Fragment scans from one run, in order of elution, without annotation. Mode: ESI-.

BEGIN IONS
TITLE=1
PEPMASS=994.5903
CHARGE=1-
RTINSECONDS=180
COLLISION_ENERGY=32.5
92.1003 100
631.8481 42
620.7253 40
361.7473 37
393.1043 34
70.0641 31
END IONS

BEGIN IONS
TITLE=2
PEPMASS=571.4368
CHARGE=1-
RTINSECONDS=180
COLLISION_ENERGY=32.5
125.0957 100
187.0964 98
571.4343 18
499.1463 16
341.3792 15
237.0545 14
127.8719 13
206.8479 12
75.0744 11
END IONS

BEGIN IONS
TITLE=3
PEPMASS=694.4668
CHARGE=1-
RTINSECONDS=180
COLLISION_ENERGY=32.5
129.0906 100
283.2636 25
665.0322 13
80.9451 12
92.1007 11
83.0745 9
END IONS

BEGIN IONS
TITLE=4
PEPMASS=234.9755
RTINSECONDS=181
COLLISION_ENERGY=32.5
59.0124 100
207.9513 5
END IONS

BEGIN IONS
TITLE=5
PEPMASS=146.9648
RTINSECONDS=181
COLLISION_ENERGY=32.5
61.9868 100
END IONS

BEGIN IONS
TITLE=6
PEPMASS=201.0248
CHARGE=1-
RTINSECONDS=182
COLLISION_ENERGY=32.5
59.0124 100
201.0248 16
157.0344 9
99.9243 6
139.1115 5
END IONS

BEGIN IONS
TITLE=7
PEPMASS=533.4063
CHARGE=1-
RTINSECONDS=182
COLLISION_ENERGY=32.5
59.0124 100
473.3855 59
219.0880 20
431.9834 17
193.9267 16
92.1019 16
117.0118 16
196.0050 15
102.8518 15
156.1077 15
197.1443 14
END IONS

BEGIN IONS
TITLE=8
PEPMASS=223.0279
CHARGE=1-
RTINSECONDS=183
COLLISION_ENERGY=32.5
223.0279 100
92.0994 11
74.9892 7
59.0124 6
92.1046 5
206.9954 5
103.9978 5
196.0677 5
104.0057 5
END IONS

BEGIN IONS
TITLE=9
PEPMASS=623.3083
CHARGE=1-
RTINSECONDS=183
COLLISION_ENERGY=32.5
623.3070 100
553.2312 20
283.0183 20
344.8233 16
204.0764 15
482.5656 15
142.8766 14
59.9473 13
END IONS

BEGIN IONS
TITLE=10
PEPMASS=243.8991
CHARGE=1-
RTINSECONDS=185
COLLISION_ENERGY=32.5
61.9869 100
197.9058 31
243.8986 12
115.9190 4
END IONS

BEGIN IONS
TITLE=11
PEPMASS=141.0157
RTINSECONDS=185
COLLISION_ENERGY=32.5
59.0124 100
END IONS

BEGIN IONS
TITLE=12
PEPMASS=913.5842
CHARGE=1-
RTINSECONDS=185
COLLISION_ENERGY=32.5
257.1545 100
913.5850 61
448.2192 36
717.2539 33
277.1797 29
75.0457 26
END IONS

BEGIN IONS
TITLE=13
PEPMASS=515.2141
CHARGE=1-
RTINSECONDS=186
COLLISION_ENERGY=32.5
515.2150 100
92.1025 10
343.8852 9
178.0570 8
77.0633 8
END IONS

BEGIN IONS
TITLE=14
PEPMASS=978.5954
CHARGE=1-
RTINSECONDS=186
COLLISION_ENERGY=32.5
92.1013 100
525.9987 34
774.4460 32
823.1450 30
426.4241 29
223.0658 28
END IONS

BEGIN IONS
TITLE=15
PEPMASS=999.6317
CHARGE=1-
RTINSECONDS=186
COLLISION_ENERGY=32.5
83.0235 100
72.1073 12
307.6056 12
90.2214 12
169.1300 11
169.3334 11
221.5292 10
END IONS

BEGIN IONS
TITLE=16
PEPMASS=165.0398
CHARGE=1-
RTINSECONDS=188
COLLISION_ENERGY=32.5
149.0084 100
165.0397 19
74.9892 7
END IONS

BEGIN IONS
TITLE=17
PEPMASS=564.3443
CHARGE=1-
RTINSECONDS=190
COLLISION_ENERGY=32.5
564.3434 100
92.1019 30
300.7961 9
438.2479 8
156.9709 8
69.9332 7
END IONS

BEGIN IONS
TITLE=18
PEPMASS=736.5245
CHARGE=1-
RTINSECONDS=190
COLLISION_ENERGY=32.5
61.9868 100
78.9576 22
92.1006 18
168.0421 16
696.1797 8
266.9397 7
END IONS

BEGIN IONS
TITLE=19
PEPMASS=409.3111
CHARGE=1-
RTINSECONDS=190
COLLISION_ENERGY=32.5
409.3116 100
283.7315 4
283.0192 4
163.9977 3
125.1301 3
154.8047 3
205.0784 3
END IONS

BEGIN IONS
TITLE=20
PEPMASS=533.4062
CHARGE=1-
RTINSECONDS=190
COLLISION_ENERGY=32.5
59.0124 100
473.3864 53
219.0865 20
152.1052 10
161.9649 9
183.8537 9
71.0614 9
236.2322 8
109.1333 8
END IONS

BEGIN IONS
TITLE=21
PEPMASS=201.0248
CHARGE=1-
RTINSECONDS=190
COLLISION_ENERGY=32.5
59.0124 100
201.0247 17
157.0349 8
END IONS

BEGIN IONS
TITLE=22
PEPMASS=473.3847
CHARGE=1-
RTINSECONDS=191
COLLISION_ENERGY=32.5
473.3854 100
219.0872 49
457.3541 43
387.2750 17
447.3040 13
403.0853 12
66.0930 11
END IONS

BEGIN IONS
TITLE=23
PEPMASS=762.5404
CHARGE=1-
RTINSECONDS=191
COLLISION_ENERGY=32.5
61.9869 100
78.9577 19
92.1021 10
168.0422 10
688.5391 8
92.0968 4
END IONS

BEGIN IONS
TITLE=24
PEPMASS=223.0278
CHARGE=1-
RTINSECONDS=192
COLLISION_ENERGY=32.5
223.0278 100
74.9893 4
149.0087 3
206.9964 2
92.9999 2
59.0124 1
130.9269 1
81.0048 1
123.8339 1
95.9577 1
END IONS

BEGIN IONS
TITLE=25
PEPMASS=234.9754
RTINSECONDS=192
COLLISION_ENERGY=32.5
59.0124 100
92.0992 7
207.9516 5
148.9372 4
END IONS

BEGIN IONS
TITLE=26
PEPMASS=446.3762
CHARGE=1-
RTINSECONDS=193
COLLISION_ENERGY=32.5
446.3768 100
92.1019 38
177.0907 30
163.0746 16
162.0679 13
290.2822 11
341.3306 11
311.3106 11
332.0844 10
295.1756 10
360.2382 10
189.8379 10
367.1439 10
92.0968 9
211.9131 9
58.9455 8
END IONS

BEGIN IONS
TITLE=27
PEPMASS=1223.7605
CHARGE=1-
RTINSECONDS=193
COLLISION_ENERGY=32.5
92.0981 100
92.1044 51
1159.6554 34
922.6149 34
511.0023 30
782.2853 30
85.9296 29
136.1280 25
END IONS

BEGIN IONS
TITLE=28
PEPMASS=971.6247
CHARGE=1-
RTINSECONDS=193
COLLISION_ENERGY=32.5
535.2919 100
262.1784 75
412.3197 65
180.9932 62
END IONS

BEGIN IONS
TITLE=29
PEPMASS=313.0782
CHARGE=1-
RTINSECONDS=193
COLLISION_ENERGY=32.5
91.0205 100
74.9893 13
114.0758 7
71.0834 6
END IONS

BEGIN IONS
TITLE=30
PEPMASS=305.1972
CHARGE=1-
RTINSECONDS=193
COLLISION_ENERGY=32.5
305.1972 100
219.0869 93
289.1655 56
92.0998 39
125.9880 10
END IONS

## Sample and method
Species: Homo sapiens
Instrument: Thermo Q Exactive Orbitrap
Extract: MeOH:MeCN:H2O (5:3:2)
Method: lipidomics, negative mode
Material: cultured CD34+-derived reticulocytes
Title: Complete absence of GLUT1 does not impair human terminal erythroid differentiation
Repository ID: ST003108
